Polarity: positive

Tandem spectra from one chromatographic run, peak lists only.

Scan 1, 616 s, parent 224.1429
strong (>30%): 91.053 93.069 121.065 165.054
medium (5-30%): 77.043 79.058 80.061 91.040 91.094 92.918 93.083 103.055 107.064 119.050 120.052 120.067 132.968 163.079 165.073 166.058 166.074 166.965 179.130 187.967 190.986 198.040 208.023 222.116

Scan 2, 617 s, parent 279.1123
strong (>30%): 149.023 150.023 176.985 177.981 194.993 201.041 219.055
medium (5-30%): 107.962 108.956 125.962 136.953 140.072 150.036 153.946 153.963 154.966 158.972 159.969 166.995 178.002 183.032 191.012 197.008 199.979 202.048 203.993 205.055 219.980

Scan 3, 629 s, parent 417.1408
strong (>30%): 91.042 152.066 204.047 223.122 295.089 295.135 313.093 313.097 385.085 399.090 399.107
medium (5-30%): 145.064 159.065 179.046 213.107 259.921 296.092 297.096 298.941 301.094 309.043 309.078 314.096 320.924 335.004 336.181 378.943 399.138

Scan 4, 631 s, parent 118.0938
strong (>30%): 103.063 105.037 111.982 113.962
medium (5-30%): 74.935 98.127

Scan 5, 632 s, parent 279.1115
strong (>30%): 90.949 135.943 136.952 141.063 149.024 153.955 171.034 176.985 179.000 201.048 201.066 203.004 219.055
medium (5-30%): 149.035 149.983 153.977 162.970 167.020 177.004 178.977 196.004 202.054 205.015 219.075 220.023 236.031 238.044 252.927

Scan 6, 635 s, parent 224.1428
strong (>30%): 91.054 93.070 121.063 165.055
medium (5-30%): 77.041 79.054 81.002 93.080 97.010 102.047 102.957 104.044 104.060 105.961 118.941 119.047 119.063 120.057 120.067 132.960 133.007 142.069 142.950 151.016 166.062 168.971 195.093 197.029

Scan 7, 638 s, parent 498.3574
strong (>30%): 199.132
medium (5-30%): 109.103 163.112 163.122 176.949 177.107 180.931 184.069 184.088 187.032 199.154 200.137 201.019 224.141 261.168 267.938 293.915 331.212 331.240 331.282 332.258 334.984 340.896 348.670 357.820 400.764 440.915 463.304

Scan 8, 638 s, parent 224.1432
strong (>30%): 93.068 121.064 165.057
medium (5-30%): 78.047 79.052 81.031 90.048 91.055 91.065 92.057 101.987 106.045 114.956 114.966 119.048 120.054 133.097 151.030 163.034 166.068 169.989 179.060 179.834 179.992 187.968 209.150 216.986 224.143

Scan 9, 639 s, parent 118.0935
strong (>30%): 73.073 78.052 95.015 105.038 111.997

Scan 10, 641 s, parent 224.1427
strong (>30%): 91.054 93.069 121.065 165.058
medium (5-30%): 91.072 92.962 94.074 103.056 105.073 116.969 119.048 122.068 122.983 128.946 135.042 148.962 149.014 155.975 155.978 164.983 165.080 166.061 167.024 168.076 185.949 207.088 208.953 215.000

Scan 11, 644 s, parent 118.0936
strong (>30%): 106.014 118.097
medium (5-30%): 74.954 78.105 79.939 91.052 105.049 105.074 108.042 108.951 113.964 114.042

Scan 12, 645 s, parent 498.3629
strong (>30%): 199.133
medium (5-30%): 177.108 199.158 199.169 200.135 463.292
weak (<5%): 93.067 109.098 156.114 190.181 206.082 210.898 220.887 226.075 256.099 287.190 320.927 330.817 331.213 374.140 376.230 381.154 394.965 442.807 452.270 463.271 464.296 488.255

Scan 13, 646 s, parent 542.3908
strong (>30%): 199.133
medium (5-30%): 109.101 199.147 331.223 375.236 507.317
weak (<5%): 145.084 149.023 160.092 200.132 200.142 221.158 232.895 243.952 265.042 287.184 305.194 327.052 344.947 346.987 394.457 406.836 419.271 436.212 469.304 508.299 508.315 509.325

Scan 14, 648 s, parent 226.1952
strong (>30%): 91.054 92.060 93.069 165.053 165.079 224.132
medium (5-30%): 94.074 95.083 101.023 103.057 104.058 105.071 111.083 118.108 118.968 120.054 121.101 122.066 129.997 131.975 133.961 166.056 174.977 175.970 184.952 202.019 207.030 224.081

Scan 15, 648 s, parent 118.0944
strong (>30%): 76.934 87.045 92.048 102.058 112.966 113.965
medium (5-30%): 75.010 85.905 93.911

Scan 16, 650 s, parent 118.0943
strong (>30%): 105.038 107.017 107.948 113.964
medium (5-30%): 85.013

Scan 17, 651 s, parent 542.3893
strong (>30%): 199.133
medium (5-30%): 109.103 118.087 183.133 199.157 200.139 243.164 283.179 331.211 332.216 463.287 507.316
weak (<5%): 165.081 257.078 268.853 326.889 328.934 375.242 383.297 391.899 397.781 403.788 425.071 486.316 488.736 508.318 525.341 525.356

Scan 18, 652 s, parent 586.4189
strong (>30%): 199.133
medium (5-30%): 184.073 200.136 331.209 375.247 551.346 569.361
weak (<5%): 133.083 143.074 173.121 199.224 231.081 236.052 243.163 249.151 250.116 283.045 313.280 320.050 357.244 359.887 398.921 409.865 412.138 525.506 531.065 531.951 539.253

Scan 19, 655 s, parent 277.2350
strong (>30%): 149.026 176.987
medium (5-30%): 91.054 114.985 132.963 132.996 134.970 135.120 153.956 158.973 162.974 163.153 171.037 177.010 178.971 178.993 194.995 195.993 196.001 200.001 201.009 201.045 204.003 205.014 219.057 236.026 236.049 252.960

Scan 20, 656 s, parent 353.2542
strong (>30%): 110.098 135.006 152.076 160.094 168.983 173.091 174.975 178.081 193.091 201.887 203.104 206.023 210.910 224.923 230.906 233.896 237.065 245.940 246.029 253.005 260.096 266.922 268.952 270.986 297.110 307.925 311.905 336.209

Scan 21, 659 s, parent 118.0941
strong (>30%): 97.011 98.983 105.038 110.988 113.970 118.098
medium (5-30%): 97.991

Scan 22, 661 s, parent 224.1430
strong (>30%): 93.069 121.064 165.054
medium (5-30%): 89.037 91.054 91.062 94.041 95.046 119.052 119.064 120.054 120.065 122.066 125.130 130.974 148.975 163.041 165.034 165.158 166.063 179.122 184.940 184.954 194.043 196.986
weak (<5%): 165.172 184.986 210.990

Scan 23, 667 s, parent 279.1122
strong (>30%): 149.022 176.984 219.060
medium (5-30%): 125.012 125.962 133.027 145.025 149.050 150.021 150.979 151.961 153.955 158.972 163.978 174.054 177.985 178.998 184.940 196.002 196.013 203.002 204.006 212.993 219.083 225.054 236.039 237.035 238.047

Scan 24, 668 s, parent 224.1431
strong (>30%): 91.055 93.069 121.066 165.054
medium (5-30%): 77.041 79.052 94.074 102.970 109.101 119.050 120.052 121.074 121.083 122.068 123.117 125.001 136.973 139.074 148.962 152.966 162.970 163.065 164.038 165.097 165.126 166.076 176.027 178.985

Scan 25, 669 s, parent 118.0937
strong (>30%): 76.935 87.005 91.058 105.041
medium (5-30%): 113.122

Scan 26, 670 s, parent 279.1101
strong (>30%): 149.025 153.956 176.985 179.000 201.045 219.056
medium (5-30%): 103.037 115.979 125.958 129.052 135.946 136.947 136.955 149.053 150.027 152.063 158.975 159.980 163.981 173.051 177.980 183.036 196.002 201.026 203.000 229.923 247.067 252.966

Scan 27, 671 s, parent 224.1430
strong (>30%): 93.071 121.064 165.054 224.143
medium (5-30%): 79.052 90.950 91.052 91.060 91.070 92.058 97.008 105.046 115.052 118.081 119.049 119.062 135.056 140.954 150.045 150.943 151.075 166.056 173.992 177.968 180.137 190.067 206.117 208.040

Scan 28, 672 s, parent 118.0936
strong (>30%): 92.045 105.055
medium (5-30%): 78.941 90.900 93.946 101.986 106.884

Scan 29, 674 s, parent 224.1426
strong (>30%): 91.053 93.070 121.065 165.056
medium (5-30%): 91.062 91.091 92.058 108.914 115.961 119.049 121.086 122.068 135.044 145.068 155.978 163.038 163.049 166.056 178.957 190.135
weak (<5%): 91.077 97.010 114.093 123.117 139.051 158.982 202.995 206.071

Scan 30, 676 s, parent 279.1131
strong (>30%): 148.987 149.023 153.954 176.982 177.988 219.058
medium (5-30%): 84.043 90.947 105.030 133.028 136.956 149.037 157.108 158.979 159.966 162.968 163.972 173.046 173.060 183.037 194.993 202.995 204.004 218.030 220.982 238.051 256.992 268.771

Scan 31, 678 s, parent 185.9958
strong (>30%): 81.064 84.959 116.970 118.969 119.975 132.963 148.962 148.992
medium (5-30%): 114.958 117.961 118.943 119.136 120.939 120.949 131.920 141.011 145.020 147.969 149.121 149.999 159.968 163.966 164.148 166.078 172.966 174.979 179.983 180.979

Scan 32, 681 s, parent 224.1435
strong (>30%): 91.053 93.070 121.067 165.054
medium (5-30%): 79.054 95.043 104.057 105.043 105.077 119.051 119.946 120.055 122.066 134.996 135.042 135.052 145.009 149.023 151.041 152.115 163.048 164.048 166.059 185.023 187.956 207.070 209.020 210.983

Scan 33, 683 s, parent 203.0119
strong (>30%): 84.960 116.972 132.968 133.974 165.034
medium (5-30%): 90.953 92.950 96.940 102.971 119.001 123.082 131.975 132.993 134.974 143.052 144.002 146.964 147.969 148.973 150.979 150.996 151.987 159.968 159.982 161.969 164.971 173.016 180.983

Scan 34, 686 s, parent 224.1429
strong (>30%): 91.053 93.070 121.064 165.056 178.123
medium (5-30%): 79.054 93.079 100.041 103.055 105.045 119.052 121.082 122.066 130.004 132.963 149.026 155.100 155.987 163.046 163.079 165.004 166.058 166.070 167.020 175.972 179.026 179.081 184.952

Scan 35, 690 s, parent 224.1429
strong (>30%): 91.055 93.071 121.067 165.054
medium (5-30%): 92.064 95.049 96.053 102.045 103.054 105.052 107.048 113.057 116.971 122.072 133.018 134.980 135.045 137.059 151.037 164.977 165.075 165.087 166.055 179.981 185.029 187.956 215.193 222.126

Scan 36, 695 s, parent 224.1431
strong (>30%): 91.054 93.071 121.067 165.053 165.062
medium (5-30%): 77.041 92.068 92.082 92.090 93.087 93.102 100.916 105.048 119.054 120.055 121.101 131.973 138.998 148.962 149.025 150.029 169.981 179.122 195.093 200.973 207.033 209.013 222.110

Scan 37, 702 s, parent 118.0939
strong (>30%): 88.043 99.949 102.057 105.040 116.069

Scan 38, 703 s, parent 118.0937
strong (>30%): 75.925 90.948 103.061 105.013 106.937 107.020 108.972 114.026 115.058

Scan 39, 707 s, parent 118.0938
strong (>30%): 90.047 90.948 93.963 96.008 100.951 102.945 106.940 113.964 115.960

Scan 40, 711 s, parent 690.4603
strong (>30%): 201.092
medium (5-30%): 118.089 183.082 183.096 184.094 201.120 202.099 202.115 246.090 628.418 646.426 690.466
weak (<5%): 143.027 168.059 203.095 203.098 245.081 265.935 359.112 360.149 368.103 375.984 431.754 488.966 513.982 530.317 593.942 606.121

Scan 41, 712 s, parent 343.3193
strong (>30%): 240.233
medium (5-30%): 240.253 241.235 241.263
weak (<5%): 83.088 91.053 198.897 201.085 201.095 201.106 204.116 214.984 215.989 226.890 230.983 234.036 241.295 242.239 246.094 250.867 255.103 269.912 270.916 276.040 288.185 302.158 303.103 311.216

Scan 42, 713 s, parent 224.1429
strong (>30%): 91.054 121.064 165.054 196.974
medium (5-30%): 92.058 93.071 93.083 119.049 121.075 122.067 133.964 135.032 148.961 151.024 155.012 165.071 166.057 166.074 169.037 171.013 179.163 191.944 197.978 198.993 207.040 207.126 210.012 214.986

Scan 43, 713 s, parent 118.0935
strong (>30%): 88.910 115.961

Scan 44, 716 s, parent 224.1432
strong (>30%): 91.054 93.069 121.065 165.055
medium (5-30%): 77.040 79.057 79.063 92.058 95.085 103.053 103.056 107.929 111.885 119.046 120.059 148.969 153.994 155.020 155.976 163.038 163.075 165.089 166.061 167.082 170.031 171.014 187.968 196.991

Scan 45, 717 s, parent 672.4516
strong (>30%): 628.416
medium (5-30%): 118.085 143.027 202.098 301.093 377.182 427.195 610.407 610.431 611.399 612.418 628.449 628.508 629.402 629.426 630.400 630.418 672.452 672.459
weak (<5%): 149.100 156.039 185.121 277.203 448.210 489.250 500.481 577.369 596.366

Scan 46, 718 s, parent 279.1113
strong (>30%): 136.955 149.026 176.986 219.063
medium (5-30%): 108.960 116.967 118.946 121.025 125.962 132.965 143.971 154.072 158.970 162.995 171.028 171.050 177.982 178.984 179.000 179.081 183.032 201.046 201.050 202.999 204.008 219.027 219.044 235.979

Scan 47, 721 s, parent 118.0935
strong (>30%): 86.096 92.952 113.969

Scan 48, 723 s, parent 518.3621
strong (>30%): 335.261
medium (5-30%): 86.948 94.072 95.086 135.120 199.129 215.890 220.903 227.887 243.211 257.014 287.020 304.937 336.243 342.872 344.999 348.255 356.821 357.111 372.935 382.761 394.068 396.168 414.751 437.034 452.820 458.873 513.378

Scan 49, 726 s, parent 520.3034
strong (>30%): 261.219 335.256
medium (5-30%): 88.038 98.985 105.070 106.051 125.003 135.117 156.054 179.124 184.073 214.116 226.895 261.248 262.218 285.875 290.904 335.275 336.265 337.263 348.244 415.208 415.231 437.181 439.341 513.288 515.629 518.326

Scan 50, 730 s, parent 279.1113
strong (>30%): 149.022 176.981 201.049 219.059
medium (5-30%): 102.970 107.085 108.956 121.028 123.000 132.991 136.956 149.985 153.955 154.085 164.005 171.036 171.052 173.049 175.987 178.996 196.018 199.936 203.008 212.951 228.947 242.893 248.168 256.884

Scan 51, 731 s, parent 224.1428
strong (>30%): 91.053 121.064 165.056
medium (5-30%): 89.044 89.078 92.054 92.068 93.068 93.076 96.058 97.007 107.055 114.948 114.960 119.048 119.136 120.056 121.082 125.859 135.047 150.975 164.971 165.084 165.946 166.056 171.973 200.970 206.084
